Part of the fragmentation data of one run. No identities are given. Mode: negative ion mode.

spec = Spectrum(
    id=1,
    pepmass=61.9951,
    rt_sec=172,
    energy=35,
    Mz=[61.987, 61.995, 60.992],
    i=[999, 420, 7]
)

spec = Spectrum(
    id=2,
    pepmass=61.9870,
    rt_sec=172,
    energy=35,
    Mz=[61.987, 61.995, 60.992],
    i=[999, 436, 7]
)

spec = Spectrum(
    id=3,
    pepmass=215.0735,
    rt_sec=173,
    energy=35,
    Mz=[215.073, 66.965, 149.115, 65.957, 147.100, 144.000, 142.996, 144.008, 93.053, 138.038],
    i=[999, 210, 128, 106, 77, 49, 35, 33, 33, 33]
)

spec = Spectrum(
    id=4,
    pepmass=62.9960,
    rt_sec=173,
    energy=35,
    Mz=[62.996],
    i=[999]
)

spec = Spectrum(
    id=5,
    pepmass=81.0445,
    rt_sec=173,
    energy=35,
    Mz=[81.045, 65.013, 64.018],
    i=[999, 203, 45]
)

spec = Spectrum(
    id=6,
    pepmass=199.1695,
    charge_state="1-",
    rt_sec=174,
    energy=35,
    Mz=[199.170, 85.028, 65.013, 135.044, 180.944, 156.108, 154.056, 111.939],
    i=[999, 68, 31, 29, 28, 28, 27, 26]
)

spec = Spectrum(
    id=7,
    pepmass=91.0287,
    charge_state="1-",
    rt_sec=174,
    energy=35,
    Mz=[91.029, 74.989, 50.002, 59.966, 75.961, 64.018, 59.013, 83.115, 57.066, 50.070],
    i=[999, 389, 248, 63, 54, 46, 29, 18, 15, 15]
)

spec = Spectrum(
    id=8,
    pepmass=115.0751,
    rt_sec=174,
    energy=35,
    Mz=[115.075, 97.930, 71.049, 73.039, 71.013, 74.992, 52.055],
    i=[999, 187, 113, 76, 64, 49, 39]
)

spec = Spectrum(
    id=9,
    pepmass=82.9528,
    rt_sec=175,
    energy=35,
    Mz=[82.953, 66.958],
    i=[999, 53]
)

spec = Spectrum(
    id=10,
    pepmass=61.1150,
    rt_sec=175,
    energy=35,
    Mz=[60.992],
    i=[999]
)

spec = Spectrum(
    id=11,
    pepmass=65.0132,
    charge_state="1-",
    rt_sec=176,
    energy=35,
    Mz=[65.013, 64.005, 64.969, 63.961],
    i=[999, 17, 15, 7]
)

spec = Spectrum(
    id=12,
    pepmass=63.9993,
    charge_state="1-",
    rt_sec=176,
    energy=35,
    Mz=[63.999, 55.121, 59.612, 53.324, 58.728, 52.951],
    i=[999, 23, 23, 23, 22, 22]
)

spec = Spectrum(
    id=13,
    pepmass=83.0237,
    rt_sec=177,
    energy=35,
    Mz=[83.024, 66.958],
    i=[999, 245]
)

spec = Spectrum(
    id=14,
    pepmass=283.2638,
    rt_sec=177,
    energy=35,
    Mz=[283.264, 218.273],
    i=[999, 7]
)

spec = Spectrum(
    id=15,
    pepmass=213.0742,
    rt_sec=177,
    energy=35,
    Mz=[213.078, 64.969, 149.115, 63.961, 147.100, 142.004, 93.053, 141.000, 92.049, 136.043],
    i=[999, 202, 114, 102, 77, 45, 36, 30, 29, 26]
)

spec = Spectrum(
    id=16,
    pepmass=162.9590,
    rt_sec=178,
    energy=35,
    Mz=[56.995, 122.966, 140.977, 121.051, 162.959, 136.051, 82.040],
    i=[999, 379, 277, 144, 84, 30, 29]
)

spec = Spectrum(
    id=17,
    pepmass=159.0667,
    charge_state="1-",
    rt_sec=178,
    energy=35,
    Mz=[78.918, 118.941, 159.066, 132.055, 65.013, 93.053, 118.040, 115.075, 106.040, 136.951],
    i=[999, 323, 270, 202, 149, 131, 106, 95, 89, 73]
)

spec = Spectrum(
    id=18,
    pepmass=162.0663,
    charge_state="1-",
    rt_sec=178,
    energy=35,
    Mz=[56.995, 122.966, 140.977, 121.051, 162.066, 120.055, 61.987, 80.915, 82.040, 135.055],
    i=[999, 367, 245, 164, 105, 99, 92, 60, 54, 53]
)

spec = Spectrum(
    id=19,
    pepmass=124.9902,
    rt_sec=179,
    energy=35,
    Mz=[96.959, 124.990, 79.956],
    i=[999, 416, 28]
)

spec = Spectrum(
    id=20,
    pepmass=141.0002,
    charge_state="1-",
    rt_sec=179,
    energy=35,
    Mz=[74.993, 63.961, 141.001, 93.033, 71.921, 99.874],
    i=[999, 350, 349, 99, 56, 52]
)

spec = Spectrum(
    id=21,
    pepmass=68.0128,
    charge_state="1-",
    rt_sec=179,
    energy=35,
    Mz=[68.013, 50.002, 65.997, 60.308],
    i=[999, 402, 32, 11]
)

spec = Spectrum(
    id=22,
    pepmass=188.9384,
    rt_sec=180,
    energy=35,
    Mz=[188.939, 56.995, 59.984, 162.959, 82.953, 147.066, 105.014, 83.012],
    i=[999, 919, 175, 44, 42, 26, 22, 19]
)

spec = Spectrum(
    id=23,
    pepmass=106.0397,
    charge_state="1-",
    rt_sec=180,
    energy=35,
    Mz=[106.040, 65.013, 64.018, 59.995, 79.029],
    i=[999, 156, 111, 11, 5]
)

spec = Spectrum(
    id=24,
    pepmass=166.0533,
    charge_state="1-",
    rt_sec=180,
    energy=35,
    Mz=[166.053, 79.956, 80.964],
    i=[999, 466, 40]
)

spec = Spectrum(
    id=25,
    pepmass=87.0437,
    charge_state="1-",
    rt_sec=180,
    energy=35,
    Mz=[87.044, 61.933, 72.041, 69.059],
    i=[999, 26, 23, 19]
)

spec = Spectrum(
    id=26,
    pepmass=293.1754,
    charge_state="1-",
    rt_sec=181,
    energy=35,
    Mz=[221.154, 236.105, 220.146, 293.177, 71.013, 192.115, 218.915, 96.959, 218.928, 236.125],
    i=[999, 820, 441, 226, 75, 52, 39, 38, 35, 33]
)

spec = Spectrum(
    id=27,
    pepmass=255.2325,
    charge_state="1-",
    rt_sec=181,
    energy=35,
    Mz=[255.233],
    i=[999]
)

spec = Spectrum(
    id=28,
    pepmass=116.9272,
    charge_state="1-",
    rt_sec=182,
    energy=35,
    Mz=[116.927, 99.925, 73.028],
    i=[999, 175, 10]
)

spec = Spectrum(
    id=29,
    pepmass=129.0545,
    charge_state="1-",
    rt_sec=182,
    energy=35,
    Mz=[129.055, 99.912, 85.065, 101.991],
    i=[999, 626, 597, 517]
)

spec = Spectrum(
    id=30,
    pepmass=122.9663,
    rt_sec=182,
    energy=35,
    Mz=[81.045, 56.995, 82.028, 58.029, 59.984, 65.013, 64.018, 96.044, 79.022, 63.918],
    i=[999, 882, 291, 257, 240, 175, 136, 130, 119, 107]
)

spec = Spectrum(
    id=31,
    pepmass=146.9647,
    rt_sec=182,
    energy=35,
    Mz=[61.987, 119.024, 105.045, 57.974],
    i=[999, 46, 40, 33]
)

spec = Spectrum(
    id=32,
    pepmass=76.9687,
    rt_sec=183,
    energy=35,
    Mz=[76.969, 59.966, 59.984],
    i=[999, 40, 37]
)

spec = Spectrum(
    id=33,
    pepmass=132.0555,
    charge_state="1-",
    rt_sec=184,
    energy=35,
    Mz=[91.029, 132.056, 67.029, 105.044, 81.045, 64.018, 65.013, 77.013, 93.000, 87.002],
    i=[999, 976, 684, 287, 213, 114, 108, 84, 74, 63]
)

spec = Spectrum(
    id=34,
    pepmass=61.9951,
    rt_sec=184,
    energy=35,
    Mz=[61.987, 61.995, 60.992],
    i=[999, 408, 7]
)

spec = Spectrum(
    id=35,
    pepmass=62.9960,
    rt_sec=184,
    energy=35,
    Mz=[62.996],
    i=[999]
)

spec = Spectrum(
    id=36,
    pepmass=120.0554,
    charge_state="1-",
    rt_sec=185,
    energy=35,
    Mz=[120.056, 79.029, 61.987, 79.956, 79.068, 92.953, 84.906, 79.105, 82.898],
    i=[999, 62, 43, 37, 23, 23, 22, 22, 21]
)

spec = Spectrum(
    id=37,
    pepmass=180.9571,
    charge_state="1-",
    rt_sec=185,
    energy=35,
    Mz=[74.993, 140.964, 158.975, 78.958, 85.115],
    i=[999, 428, 133, 54, 24]
)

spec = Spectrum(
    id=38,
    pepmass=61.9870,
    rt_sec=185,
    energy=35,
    Mz=[61.987, 61.995, 60.992],
    i=[999, 435, 7]
)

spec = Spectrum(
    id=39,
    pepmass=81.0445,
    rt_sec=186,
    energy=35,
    Mz=[81.045, 65.013, 64.018],
    i=[999, 194, 60]
)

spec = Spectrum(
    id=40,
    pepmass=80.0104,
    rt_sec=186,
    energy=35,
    Mz=[61.969, 68.914, 53.967],
    i=[999, 702, 607]
)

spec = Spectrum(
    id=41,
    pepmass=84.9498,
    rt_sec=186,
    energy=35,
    Mz=[84.950, 68.955],
    i=[999, 47]
)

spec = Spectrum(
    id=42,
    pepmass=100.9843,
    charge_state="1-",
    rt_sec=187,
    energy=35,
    Mz=[56.995, 60.992, 84.950, 58.029, 74.993, 79.062, 73.037, 53.908],
    i=[999, 456, 183, 146, 136, 125, 103, 95]
)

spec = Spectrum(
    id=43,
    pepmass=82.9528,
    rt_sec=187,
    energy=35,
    Mz=[82.953, 66.958],
    i=[999, 55]
)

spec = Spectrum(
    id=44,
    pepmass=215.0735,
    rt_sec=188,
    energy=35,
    Mz=[215.073, 66.965, 149.115, 65.957, 147.100, 144.000, 85.028, 144.008, 93.053, 142.996],
    i=[999, 205, 132, 117, 77, 52, 50, 41, 34, 33]
)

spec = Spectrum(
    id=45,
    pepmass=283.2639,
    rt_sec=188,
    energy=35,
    Mz=[283.264],
    i=[999]
)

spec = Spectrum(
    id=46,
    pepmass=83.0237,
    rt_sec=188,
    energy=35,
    Mz=[83.024, 66.958],
    i=[999, 231]
)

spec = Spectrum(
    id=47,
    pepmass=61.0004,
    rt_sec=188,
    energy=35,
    Mz=[60.992],
    i=[999]
)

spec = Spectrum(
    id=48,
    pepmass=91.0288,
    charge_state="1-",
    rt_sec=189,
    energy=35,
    Mz=[91.029, 74.990, 50.002, 75.961, 59.966, 59.013, 64.018, 86.019],
    i=[999, 359, 231, 55, 48, 30, 30, 17]
)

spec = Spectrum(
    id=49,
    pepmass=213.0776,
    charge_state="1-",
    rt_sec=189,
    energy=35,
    Mz=[213.078, 64.969, 149.116, 63.961, 147.100, 142.004, 141.001, 93.053, 92.049, 136.043],
    i=[999, 210, 116, 96, 71, 51, 37, 33, 29, 26]
)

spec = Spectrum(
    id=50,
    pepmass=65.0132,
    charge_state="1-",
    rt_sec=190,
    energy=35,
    Mz=[65.013, 52.067],
    i=[999, 8]
)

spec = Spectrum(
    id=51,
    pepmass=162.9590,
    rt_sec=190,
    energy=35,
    Mz=[56.995, 122.966, 140.977, 121.051, 162.959, 82.040, 136.050],
    i=[999, 443, 290, 103, 91, 25, 24]
)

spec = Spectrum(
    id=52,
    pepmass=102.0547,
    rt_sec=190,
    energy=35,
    Mz=[102.055, 73.028, 61.987, 55.893, 90.107, 92.110, 58.905],
    i=[999, 687, 439, 59, 47, 47, 45]
)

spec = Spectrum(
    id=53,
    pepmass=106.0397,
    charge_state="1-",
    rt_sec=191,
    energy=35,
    Mz=[106.040, 65.013, 64.018, 59.995, 73.025],
    i=[999, 142, 97, 9, 5]
)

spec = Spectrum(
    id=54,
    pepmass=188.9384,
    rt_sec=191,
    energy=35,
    Mz=[56.995, 188.939, 59.984, 82.953, 162.959, 147.067, 114.964, 105.014],
    i=[999, 997, 154, 46, 35, 27, 24, 21]
)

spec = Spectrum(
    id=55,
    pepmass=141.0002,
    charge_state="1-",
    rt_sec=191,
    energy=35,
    Mz=[74.993, 63.961, 141.001, 114.009, 97.924, 93.033, 53.010, 127.073],
    i=[999, 292, 265, 72, 64, 60, 53, 50]
)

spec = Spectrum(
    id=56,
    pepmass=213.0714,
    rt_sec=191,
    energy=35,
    Mz=[64.969, 149.116, 63.961, 147.100, 142.004, 141.001, 93.053, 92.049, 136.043, 157.015],
    i=[999, 570, 467, 384, 220, 177, 172, 147, 127, 101]
)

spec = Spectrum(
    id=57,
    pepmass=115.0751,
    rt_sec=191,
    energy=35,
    Mz=[115.075, 97.930, 71.049, 73.039, 71.012, 69.055, 72.103, 75.085, 103.951, 50.047],
    i=[999, 171, 80, 72, 54, 43, 43, 42, 41, 40]
)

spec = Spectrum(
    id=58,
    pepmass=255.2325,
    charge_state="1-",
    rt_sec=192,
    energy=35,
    Mz=[255.233],
    i=[999]
)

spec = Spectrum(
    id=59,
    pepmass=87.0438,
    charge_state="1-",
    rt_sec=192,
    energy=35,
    Mz=[87.044, 72.213, 63.573, 52.739],
    i=[999, 23, 19, 18]
)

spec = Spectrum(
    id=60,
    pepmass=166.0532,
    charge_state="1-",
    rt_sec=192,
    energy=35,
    Mz=[166.053, 79.956, 80.964],
    i=[999, 462, 37]
)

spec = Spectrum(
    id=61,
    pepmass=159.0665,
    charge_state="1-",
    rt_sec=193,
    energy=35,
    Mz=[78.918, 118.941, 159.066, 132.056, 65.013, 106.040, 115.075, 118.040, 93.053, 113.096],
    i=[999, 285, 248, 238, 196, 155, 111, 79, 74, 65]
)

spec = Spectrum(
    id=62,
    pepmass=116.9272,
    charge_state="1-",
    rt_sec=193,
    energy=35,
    Mz=[116.927, 99.925, 90.008],
    i=[999, 197, 8]
)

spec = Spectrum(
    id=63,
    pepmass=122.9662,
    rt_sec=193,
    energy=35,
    Mz=[56.995, 81.045, 59.984, 82.029, 58.029, 79.956, 60.992, 65.013, 64.018, 59.993],
    i=[999, 923, 394, 358, 223, 207, 198, 167, 160, 122]
)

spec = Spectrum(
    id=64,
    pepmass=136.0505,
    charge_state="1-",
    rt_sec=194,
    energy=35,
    Mz=[93.044, 65.013, 93.033, 67.029, 77.031, 78.879],
    i=[999, 504, 464, 383, 355, 350]
)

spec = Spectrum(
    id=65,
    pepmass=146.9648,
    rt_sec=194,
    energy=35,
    Mz=[61.987, 105.045, 119.024, 106.040],
    i=[999, 52, 36, 23]
)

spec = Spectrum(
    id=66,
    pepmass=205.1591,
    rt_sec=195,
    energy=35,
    Mz=[205.159, 56.995, 166.053, 59.984, 189.128],
    i=[999, 66, 35, 14, 6]
)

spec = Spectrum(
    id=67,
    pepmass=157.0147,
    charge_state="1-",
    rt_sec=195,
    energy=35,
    Mz=[157.015, 93.053, 90.970, 92.049, 130.040, 79.980, 78.972, 65.013, 74.993, 115.029],
    i=[999, 605, 251, 132, 120, 58, 38, 36, 32, 25]
)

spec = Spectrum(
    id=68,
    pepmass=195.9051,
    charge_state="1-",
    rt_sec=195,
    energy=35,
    Mz=[195.905, 177.928, 169.051, 181.001, 126.904, 177.894, 131.052, 174.202, 78.949],
    i=[999, 216, 185, 131, 128, 124, 99, 87, 87]
)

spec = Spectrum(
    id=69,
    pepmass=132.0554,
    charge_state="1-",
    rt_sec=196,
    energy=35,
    Mz=[132.056, 91.029, 67.029, 105.045, 65.013, 81.045, 77.013, 93.000, 128.005, 65.903],
    i=[999, 924, 584, 306, 201, 197, 190, 142, 102, 95]
)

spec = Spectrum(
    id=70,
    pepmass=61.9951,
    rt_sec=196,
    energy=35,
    Mz=[61.987, 61.995, 60.992],
    i=[999, 425, 7]
)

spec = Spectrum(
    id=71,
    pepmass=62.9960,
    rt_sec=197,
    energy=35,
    Mz=[62.996, 60.992],
    i=[999, 5]
)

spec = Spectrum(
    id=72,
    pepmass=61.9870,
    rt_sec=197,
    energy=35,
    Mz=[61.987, 61.995, 60.992],
    i=[999, 425, 6]
)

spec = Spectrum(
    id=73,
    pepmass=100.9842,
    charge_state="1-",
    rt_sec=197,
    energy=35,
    Mz=[56.995, 60.992, 58.029, 74.993],
    i=[999, 693, 200, 148]
)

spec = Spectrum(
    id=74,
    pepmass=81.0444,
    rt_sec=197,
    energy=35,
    Mz=[81.045, 65.013, 64.018, 68.989],
    i=[999, 191, 53, 5]
)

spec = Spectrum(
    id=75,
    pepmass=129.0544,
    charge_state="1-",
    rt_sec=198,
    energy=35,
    Mz=[129.054, 111.044, 83.049, 65.965],
    i=[999, 805, 654, 534]
)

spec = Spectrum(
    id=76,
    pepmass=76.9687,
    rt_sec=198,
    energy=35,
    Mz=[76.969, 59.966, 59.984],
    i=[999, 35, 31]
)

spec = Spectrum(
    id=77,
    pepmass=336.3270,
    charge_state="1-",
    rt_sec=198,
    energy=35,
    Mz=[336.327, 58.029, 223.041, 274.880, 82.005, 61.987, 325.220, 235.091, 96.944, 141.089],
    i=[999, 69, 41, 21, 21, 21, 20, 20, 19, 19]
)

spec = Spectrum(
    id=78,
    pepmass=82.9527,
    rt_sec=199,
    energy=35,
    Mz=[82.953, 66.958],
    i=[999, 51]
)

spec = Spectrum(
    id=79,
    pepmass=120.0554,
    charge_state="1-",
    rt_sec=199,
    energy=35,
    Mz=[120.055, 79.956, 61.987, 79.029, 65.997, 115.892, 64.062, 72.070],
    i=[999, 75, 52, 44, 40, 36, 27, 25]
)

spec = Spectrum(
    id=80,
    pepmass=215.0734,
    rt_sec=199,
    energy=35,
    Mz=[215.074, 66.965, 149.115, 65.957, 147.100, 85.028, 144.000, 93.053, 142.996, 144.008],
    i=[999, 222, 128, 121, 75, 62, 46, 38, 36, 31]
)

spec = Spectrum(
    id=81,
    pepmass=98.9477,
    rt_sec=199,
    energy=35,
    Mz=[98.948, 82.953],
    i=[999, 23]
)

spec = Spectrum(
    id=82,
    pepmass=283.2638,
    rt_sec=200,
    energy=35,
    Mz=[283.264],
    i=[999]
)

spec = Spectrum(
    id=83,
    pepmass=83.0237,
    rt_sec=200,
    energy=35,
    Mz=[83.024, 66.958],
    i=[999, 301]
)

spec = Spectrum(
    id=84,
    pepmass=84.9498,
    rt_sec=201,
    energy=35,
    Mz=[84.950, 68.955],
    i=[999, 48]
)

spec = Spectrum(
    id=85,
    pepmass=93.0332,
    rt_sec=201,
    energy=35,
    Mz=[93.033, 73.010, 65.038, 74.990, 65.997, 65.013, 66.009, 76.986, 66.017, 79.111],
    i=[999, 40, 16, 15, 15, 14, 8, 8, 7, 7]
)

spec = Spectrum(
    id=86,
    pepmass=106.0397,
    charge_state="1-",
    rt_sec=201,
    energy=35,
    Mz=[106.040, 65.013, 64.018, 59.995, 63.975],
    i=[999, 148, 113, 11, 6]
)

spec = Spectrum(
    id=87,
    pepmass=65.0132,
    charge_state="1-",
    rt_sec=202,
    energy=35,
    Mz=[65.013, 64.005, 64.969],
    i=[999, 23, 17]
)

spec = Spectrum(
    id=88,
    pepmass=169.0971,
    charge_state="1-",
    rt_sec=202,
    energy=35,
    Mz=[169.097, 84.950, 61.987, 142.040, 81.952, 125.096, 52.904, 134.892, 81.031, 57.944],
    i=[999, 159, 112, 66, 56, 47, 39, 38, 37, 37]
)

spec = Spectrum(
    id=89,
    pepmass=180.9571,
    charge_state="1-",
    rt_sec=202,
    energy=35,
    Mz=[74.993, 140.965, 158.975, 78.958, 74.961, 95.975, 72.092, 137.023, 61.059, 83.024],
    i=[999, 523, 140, 47, 45, 37, 33, 30, 28, 28]
)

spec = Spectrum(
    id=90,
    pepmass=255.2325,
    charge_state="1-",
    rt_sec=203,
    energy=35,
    Mz=[255.233],
    i=[999]
)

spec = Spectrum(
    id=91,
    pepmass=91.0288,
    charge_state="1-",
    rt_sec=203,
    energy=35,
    Mz=[91.029, 74.989, 50.002, 64.018, 75.961, 59.966],
    i=[999, 340, 184, 55, 48, 43]
)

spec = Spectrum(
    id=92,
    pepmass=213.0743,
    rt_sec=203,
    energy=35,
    Mz=[213.078, 64.969, 149.115, 63.961, 147.100, 142.004, 93.053, 141.000, 92.049, 136.043],
    i=[999, 206, 115, 99, 70, 46, 35, 33, 32, 28]
)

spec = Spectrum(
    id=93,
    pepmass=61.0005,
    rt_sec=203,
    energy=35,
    Mz=[60.992],
    i=[999]
)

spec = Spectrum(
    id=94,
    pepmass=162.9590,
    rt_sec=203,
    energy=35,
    Mz=[56.995, 122.966, 140.977, 121.051, 162.959, 82.040, 136.050, 100.984],
    i=[999, 390, 290, 130, 81, 29, 25, 21]
)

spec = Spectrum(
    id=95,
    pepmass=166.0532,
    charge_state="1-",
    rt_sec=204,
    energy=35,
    Mz=[166.053, 79.956, 80.964],
    i=[999, 468, 40]
)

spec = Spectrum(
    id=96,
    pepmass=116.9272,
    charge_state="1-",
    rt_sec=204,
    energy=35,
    Mz=[116.927, 99.924, 73.028, 90.008],
    i=[999, 189, 8, 6]
)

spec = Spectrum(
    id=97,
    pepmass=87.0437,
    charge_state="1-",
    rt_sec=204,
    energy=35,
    Mz=[87.044, 53.692, 51.867, 52.889],
    i=[999, 17, 14, 13]
)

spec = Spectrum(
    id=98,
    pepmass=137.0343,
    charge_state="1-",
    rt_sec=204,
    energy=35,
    Mz=[93.044, 137.035, 79.956, 65.997, 93.923, 104.077, 110.976, 78.981],
    i=[999, 275, 111, 106, 46, 41, 40, 39]
)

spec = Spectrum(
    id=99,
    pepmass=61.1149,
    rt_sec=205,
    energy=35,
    Mz=[60.992],
    i=[999]
)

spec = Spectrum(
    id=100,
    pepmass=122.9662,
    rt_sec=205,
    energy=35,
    Mz=[81.045, 56.995, 79.956, 82.029, 58.029, 59.984, 96.044, 75.878],
    i=[999, 621, 308, 273, 201, 199, 109, 90]
)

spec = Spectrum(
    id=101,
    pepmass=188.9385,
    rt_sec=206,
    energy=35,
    Mz=[188.939, 56.995, 59.984, 162.959, 82.953, 147.066, 106.040, 83.049],
    i=[999, 996, 167, 64, 38, 31, 26, 23]
)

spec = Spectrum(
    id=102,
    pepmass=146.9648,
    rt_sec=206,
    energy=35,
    Mz=[61.987, 105.044, 119.024, 68.013, 65.013, 120.056],
    i=[999, 39, 31, 24, 22, 21]
)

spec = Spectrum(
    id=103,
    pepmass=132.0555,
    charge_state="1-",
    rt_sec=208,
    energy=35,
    Mz=[91.029, 132.056, 67.029, 105.045, 81.044, 65.013, 93.000, 77.013, 72.062, 66.087],
    i=[999, 974, 683, 272, 186, 186, 139, 92, 77, 66]
)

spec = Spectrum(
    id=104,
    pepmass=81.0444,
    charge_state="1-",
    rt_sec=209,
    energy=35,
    Mz=[81.045, 65.013, 64.018, 78.958],
    i=[999, 212, 50, 7]
)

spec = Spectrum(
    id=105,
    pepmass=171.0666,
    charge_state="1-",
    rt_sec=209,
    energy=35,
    Mz=[171.067, 96.959, 144.055, 65.013, 105.044, 130.040, 127.075, 127.111, 89.013, 83.049],
    i=[999, 509, 347, 335, 231, 208, 192, 105, 81, 75]
)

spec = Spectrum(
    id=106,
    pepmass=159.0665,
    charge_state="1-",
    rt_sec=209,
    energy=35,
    Mz=[78.918, 118.941, 159.066, 93.052, 132.056, 115.075, 65.013, 113.096, 118.040, 106.040],
    i=[999, 315, 223, 165, 160, 140, 113, 83, 73, 71]
)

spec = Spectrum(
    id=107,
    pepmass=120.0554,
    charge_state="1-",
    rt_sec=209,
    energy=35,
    Mz=[120.055, 61.987, 79.956, 65.013, 79.029, 65.997, 50.904, 82.036, 75.875],
    i=[999, 49, 41, 40, 38, 25, 20, 20, 18]
)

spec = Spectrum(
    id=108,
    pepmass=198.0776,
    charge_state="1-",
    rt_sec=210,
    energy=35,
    Mz=[171.067, 198.077, 93.034, 129.939, 67.068, 111.097, 143.938],
    i=[999, 576, 350, 340, 311, 288, 287]
)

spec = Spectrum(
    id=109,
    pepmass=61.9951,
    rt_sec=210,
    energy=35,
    Mz=[61.987, 61.995, 60.992],
    i=[999, 415, 7]
)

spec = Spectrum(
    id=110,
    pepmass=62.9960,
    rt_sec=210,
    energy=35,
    Mz=[62.996],
    i=[999]
)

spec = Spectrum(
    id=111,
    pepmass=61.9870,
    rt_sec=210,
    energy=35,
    Mz=[61.987, 61.995],
    i=[999, 402]
)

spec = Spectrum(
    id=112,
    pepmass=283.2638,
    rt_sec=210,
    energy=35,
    Mz=[283.264],
    i=[999]
)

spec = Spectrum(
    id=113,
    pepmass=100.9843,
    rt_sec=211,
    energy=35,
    Mz=[56.995, 60.992, 58.029, 84.950, 74.993, 78.904, 54.074],
    i=[999, 448, 196, 143, 138, 109, 98]
)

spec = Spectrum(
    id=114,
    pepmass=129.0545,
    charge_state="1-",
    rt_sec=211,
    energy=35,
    Mz=[129.055, 53.943],
    i=[999, 304]
)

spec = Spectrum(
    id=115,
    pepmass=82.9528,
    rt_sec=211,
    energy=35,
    Mz=[82.953, 66.958],
    i=[999, 52]
)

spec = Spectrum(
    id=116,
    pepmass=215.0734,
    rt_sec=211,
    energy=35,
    Mz=[215.073, 66.965, 149.115, 65.957, 85.028, 147.100, 144.000, 144.008, 142.996, 93.053],
    i=[999, 224, 120, 99, 96, 86, 45, 40, 37, 34]
)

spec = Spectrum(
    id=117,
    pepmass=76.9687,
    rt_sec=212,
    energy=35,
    Mz=[76.969, 59.966, 59.984],
    i=[999, 35, 10]
)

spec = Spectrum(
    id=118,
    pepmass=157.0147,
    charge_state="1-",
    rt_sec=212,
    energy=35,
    Mz=[157.015, 93.053, 90.970, 92.049, 130.040, 79.980, 78.972, 74.992, 115.029, 65.013],
    i=[999, 560, 280, 152, 121, 65, 51, 36, 31, 31]
)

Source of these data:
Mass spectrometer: Q Exactive
Time: 0 hours
Method: HILIC negative mode DDA
Material: marine particulate matter on filter
Treatment: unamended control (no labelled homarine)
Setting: Puget Sound seawater, 8 m depth, summer
Latitude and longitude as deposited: 48.15 N, 123.01 W
Title: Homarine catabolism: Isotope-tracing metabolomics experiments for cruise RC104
